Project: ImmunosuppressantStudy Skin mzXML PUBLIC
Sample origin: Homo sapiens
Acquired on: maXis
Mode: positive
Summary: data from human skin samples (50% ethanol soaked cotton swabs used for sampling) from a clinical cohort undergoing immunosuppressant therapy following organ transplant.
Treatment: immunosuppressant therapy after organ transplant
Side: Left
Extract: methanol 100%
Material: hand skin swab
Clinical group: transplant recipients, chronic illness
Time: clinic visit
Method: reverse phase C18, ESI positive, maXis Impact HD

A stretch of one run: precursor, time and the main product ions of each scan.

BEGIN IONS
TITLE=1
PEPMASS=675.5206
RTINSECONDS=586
133.0874 3
283.2637 91
284.2668 17
285.2710 2
311.2950 100
312.2989 18
333.1892 2
377.2164 3
421.2409 2
675.5191 3
END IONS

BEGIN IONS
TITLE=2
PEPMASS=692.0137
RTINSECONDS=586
97.1007 2
109.1004 3
283.2608 5
311.2945 100
312.2989 24
313.3015 3
339.3289 3
377.2137 4
447.2961 2
467.3147 3
505.3342 3
525.3536 3
612.4183 2
612.9211 2
670.4579 3
670.9543 2
679.4636 3
689.5325 4
END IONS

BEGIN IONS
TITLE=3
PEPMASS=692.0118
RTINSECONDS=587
283.2631 4
311.2941 100
312.2970 27
313.2993 3
377.2207 3
389.2514 2
447.2942 2
621.4193 2
679.4589 2
689.5245 2
END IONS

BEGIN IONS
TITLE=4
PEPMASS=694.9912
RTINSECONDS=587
109.1026 2
117.0912 3
133.0850 3
255.2286 3
283.2621 16
311.2939 100
312.2972 26
313.2023 3
313.2993 6
334.1953 3
377.2131 4
389.2510 4
409.2679 2
421.2393 3
438.2908 2
447.2910 4
455.2878 2
467.3085 2
496.3251 3
505.3270 3
516.3418 3
554.8732 3
563.3743 3
583.3929 3
612.9171 2
641.9314 2
679.4589 3
680.4669 3
693.4655 3
694.9901 53
END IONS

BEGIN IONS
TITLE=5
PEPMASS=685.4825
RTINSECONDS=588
113.0610 7
117.0947 12
133.0868 7
175.1338 11
233.1733 9
283.2623 9
309.2747 9
311.2930 100
312.2982 20
313.2027 10
331.2045 8
389.2503 12
399.2378 8
409.2653 11
417.2449 12
431.2773 12
438.2852 12
438.7887 7
447.2900 22
448.3002 10
467.3117 13
487.3247 8
496.3325 9
505.3352 12
554.3718 8
563.3777 8
592.3748 7
617.5081 8
621.4134 13
679.4536 12
681.4791 13
681.9800 46
682.4796 20
682.9868 11
683.4853 12
683.5372 24
END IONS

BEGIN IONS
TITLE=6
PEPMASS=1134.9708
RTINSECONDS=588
89.0608 37
115.0742 14
119.0528 39
120.0555 9
131.0700 9
133.0855 100
145.0675 12
147.0470 63
148.0516 8
159.1034 19
163.0779 58
164.0780 9
165.0585 15
166.0597 9
167.0541 13
177.1129 39
189.0939 26
191.0754 11
205.1261 11
207.1051 72
208.1065 13
209.1019 12
221.1375 17
233.1221 12
239.0943 38
240.0994 9
251.1300 66
295.1570 12
299.0632 15
301.0594 8
339.1838 9
355.0715 10
383.2128 9
415.0391 8
470.2780 8
1134.9674 20
END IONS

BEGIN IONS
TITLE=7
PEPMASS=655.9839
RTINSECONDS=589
107.0855 2
109.1001 2
267.2614 2
269.2484 2
283.2622 100
284.2648 22
285.2678 2
309.2795 2
311.2930 99
312.2973 20
313.3025 5
317.1701 10
347.2205 2
361.2357 2
377.2122 4
421.2395 2
653.5287 5
END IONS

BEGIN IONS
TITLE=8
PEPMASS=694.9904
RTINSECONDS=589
186.1273 3
311.2928 100
312.2969 21
313.2981 6
377.2127 4
409.2607 3
447.2904 3
467.3101 3
496.8299 2
554.3648 2
621.4160 2
641.4211 3
658.4586 3
658.9658 3
679.4604 2
694.9904 60
END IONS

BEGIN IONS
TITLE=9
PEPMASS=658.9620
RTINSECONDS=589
95.0850 5
109.1014 2
239.2354 3
281.2455 3
283.1888 2
283.2620 81
284.2660 25
285.2660 3
311.2931 68
312.2975 16
313.2965 3
317.1712 10
318.1786 3
333.1874 2
347.2215 4
348.2219 2
361.2368 4
377.2163 2
421.2385 3
543.3514 2
656.9424 2
658.9620 100
END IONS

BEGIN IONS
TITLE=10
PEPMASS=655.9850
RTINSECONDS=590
95.0868 4
109.1019 3
283.2631 100
284.2660 24
285.2697 4
311.2941 99
312.2976 27
313.2996 3
317.1702 4
377.2129 2
421.2371 4
END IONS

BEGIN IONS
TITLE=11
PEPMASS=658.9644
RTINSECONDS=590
96.0890 2
109.1021 2
267.2694 2
283.2637 58
284.2657 18
285.2697 2
309.2799 1
311.2936 55
312.2972 19
313.3007 3
317.1715 9
318.1768 2
333.1888 1
347.2181 4
377.2153 3
421.2368 1
471.2909 1
499.3221 2
658.9639 100
END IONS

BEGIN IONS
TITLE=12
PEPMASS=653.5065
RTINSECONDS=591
177.1125 2
283.2633 100
284.2660 17
285.2685 2
311.2942 92
312.2979 22
313.3012 3
317.1723 3
377.2158 4
421.2424 3
END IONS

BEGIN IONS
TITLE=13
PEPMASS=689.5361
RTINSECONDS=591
309.2817 3
311.2944 100
312.2969 20
313.2956 4
377.2150 3
431.2755 8
432.2772 3
563.3725 2
621.4147 2
658.4602 7
658.9629 3
686.4402 2
686.7966 7
687.1321 6
687.4681 6
687.8000 2
689.5284 5
END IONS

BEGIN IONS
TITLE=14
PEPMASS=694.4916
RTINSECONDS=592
97.1016 3
175.1315 2
233.1729 3
267.2699 3
283.2642 5
291.2266 2
311.2954 100
312.2971 24
313.3018 5
339.3248 4
377.2181 2
380.2467 3
389.2534 2
409.2756 3
421.2356 3
435.2920 2
439.2991 2
447.2939 2
467.3047 3
496.8287 3
505.3371 3
525.3519 3
554.8671 3
555.3904 2
583.9003 2
621.4153 4
658.4639 9
658.9631 8
670.9528 3
679.4683 3
680.4615 3
691.5387 3
694.4916 74
END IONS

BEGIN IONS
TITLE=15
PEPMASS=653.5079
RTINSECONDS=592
95.0866 2
283.2634 100
284.2666 17
285.2712 2
311.2947 83
312.2978 20
313.3008 3
317.1749 3
421.2435 3
END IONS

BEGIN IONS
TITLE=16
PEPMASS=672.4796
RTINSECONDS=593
109.1026 3
110.1059 2
231.0636 3
279.1434 3
283.2664 12
309.2810 3
311.2949 100
312.2971 36
313.3010 5
339.3288 3
347.2189 6
348.6938 2
359.2208 3
361.2338 3
363.2091 5
377.2166 5
379.2186 3
413.2585 3
421.2394 3
455.2928 3
636.4585 3
636.9579 3
637.4485 3
669.4982 4
669.5520 3
669.9212 4
670.4664 3
672.4788 62
END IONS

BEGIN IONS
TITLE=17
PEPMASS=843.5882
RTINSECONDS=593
115.1123 7
117.0915 3
159.1382 2
173.1539 17
174.1586 2
185.1351 3
214.1531 3
231.1948 6
233.1735 2
255.1575 2
283.2630 64
284.2664 16
285.2692 2
289.2368 3
311.2949 2
333.1866 2
369.2630 3
371.2418 2
427.3087 2
429.2825 3
430.2880 2
445.3136 3
487.3237 2
659.4634 2
840.0815 3
841.0982 3
841.5981 2
843.5869 100
END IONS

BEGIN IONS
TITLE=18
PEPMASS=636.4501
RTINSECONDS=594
109.1029 3
135.1140 2
233.1749 2
283.2632 46
284.2640 10
285.2762 3
311.2552 2
311.2938 45
312.2975 15
313.3001 2
324.7003 2
333.1850 4
347.2183 3
348.2200 3
349.2278 3
377.2146 5
421.2363 3
435.1449 2
496.8298 2
508.8331 2
557.3146 2
633.4924 3
634.5147 2
634.9429 2
636.4489 100
END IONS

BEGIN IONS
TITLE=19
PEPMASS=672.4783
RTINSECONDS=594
81.0700 3
109.0983 2
278.1726 2
283.2631 6
311.2943 100
312.2982 37
313.3060 3
339.3260 2
347.2220 7
356.3206 3
359.2198 7
361.2325 6
362.2363 2
363.2219 3
377.2176 5
458.2826 2
465.2675 2
487.3097 3
555.4404 2
636.4453 8
636.9505 3
637.4896 2
669.3993 2
669.4536 4
669.4875 3
669.9312 3
672.4776 70
END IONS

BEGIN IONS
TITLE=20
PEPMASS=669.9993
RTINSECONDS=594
95.0862 3
123.1162 2
149.1311 2
283.2634 6
311.2210 3
311.2947 100
312.2971 32
313.3007 4
333.1873 2
339.3199 3
359.2185 2
361.2306 2
377.2156 3
421.2412 3
636.4452 3
END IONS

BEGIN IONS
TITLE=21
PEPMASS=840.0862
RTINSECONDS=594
115.1119 2
117.0920 4
133.0853 3
173.1538 9
174.1585 3
185.1347 2
231.1962 3
255.2329 4
283.2634 100
284.2661 24
285.2685 3
289.2383 3
311.2961 5
333.1874 4
371.2386 3
377.2146 4
487.3240 2
840.0822 5
END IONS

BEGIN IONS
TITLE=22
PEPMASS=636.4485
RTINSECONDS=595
95.0872 2
109.1010 2
123.1194 1
180.1074 1
283.2618 44
284.2654 15
285.2534 1
311.1977 1
311.2939 41
312.2973 10
348.2177 1
349.2187 2
377.2114 2
399.2336 1
465.2637 1
469.3138 1
489.3027 1
636.4474 100
END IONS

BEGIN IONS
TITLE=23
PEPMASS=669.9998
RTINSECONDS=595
283.2601 4
311.2937 100
312.2972 31
313.3000 4
361.2338 2
636.4427 5
636.9484 3
667.1227 2
667.4747 2
END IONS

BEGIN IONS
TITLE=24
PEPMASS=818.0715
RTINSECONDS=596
133.0863 3
255.2336 2
283.2629 100
284.2659 24
285.2704 2
311.2934 4
333.1859 2
377.2135 3
818.0726 3
END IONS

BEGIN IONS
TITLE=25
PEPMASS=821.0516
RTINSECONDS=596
185.1329 2
239.2344 2
255.2335 2
283.2625 100
284.2659 24
285.2694 3
311.2954 5
333.1871 4
377.2163 4
421.2399 4
499.3278 2
818.0718 4
818.5692 5
819.0736 3
821.0525 68
END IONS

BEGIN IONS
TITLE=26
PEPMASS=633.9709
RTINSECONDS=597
95.0877 3
109.1020 5
151.1447 3
177.1160 3
226.9538 3
239.2329 3
267.2716 2
269.2487 4
281.2363 2
283.2623 100
284.2253 4
284.2654 23
311.2935 96
312.2959 29
313.3016 2
333.1935 3
347.2182 7
377.2113 5
378.2172 2
421.2387 3
485.3041 2
509.3714 2
587.2820 2
631.4900 5
632.4136 3
END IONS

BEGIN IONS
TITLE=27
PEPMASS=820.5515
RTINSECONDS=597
89.0602 3
177.1116 3
185.1344 2
226.9499 3
231.1955 2
255.2310 3
256.2354 3
283.2624 100
284.2654 19
285.2675 3
311.2948 11
333.1879 3
377.2130 7
378.2099 2
421.2421 4
515.3182 3
818.0802 2
818.5052 7
818.5690 4
818.6228 3
820.5497 64
END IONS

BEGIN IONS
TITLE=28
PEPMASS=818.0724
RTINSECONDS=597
90.9779 3
115.1131 2
158.9639 3
173.1524 2
226.9512 2
255.2283 7
281.2465 3
283.2621 100
284.2656 27
285.2692 2
311.2930 10
312.2948 3
333.1833 4
377.2125 5
385.2087 2
421.2409 4
441.2823 3
815.6029 4
818.0799 4
END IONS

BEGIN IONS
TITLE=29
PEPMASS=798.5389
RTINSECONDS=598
158.9654 3
173.1498 3
177.1106 3
191.0107 3
216.9229 3
226.9520 8
255.2361 3
283.2626 100
284.2281 3
284.2660 29
285.2647 6
311.2939 6
312.3011 3
320.8612 5
329.7430 3
333.1872 6
377.2168 3
421.2315 5
456.8369 3
457.2931 3
469.3192 3
472.2867 4
485.3075 3
529.3340 4
543.3556 3
587.3784 3
639.3402 3
686.2127 3
784.8758 3
795.6445 4
796.0527 4
796.2443 3
796.5114 3
796.5659 3
796.9896 3
798.5370 94
END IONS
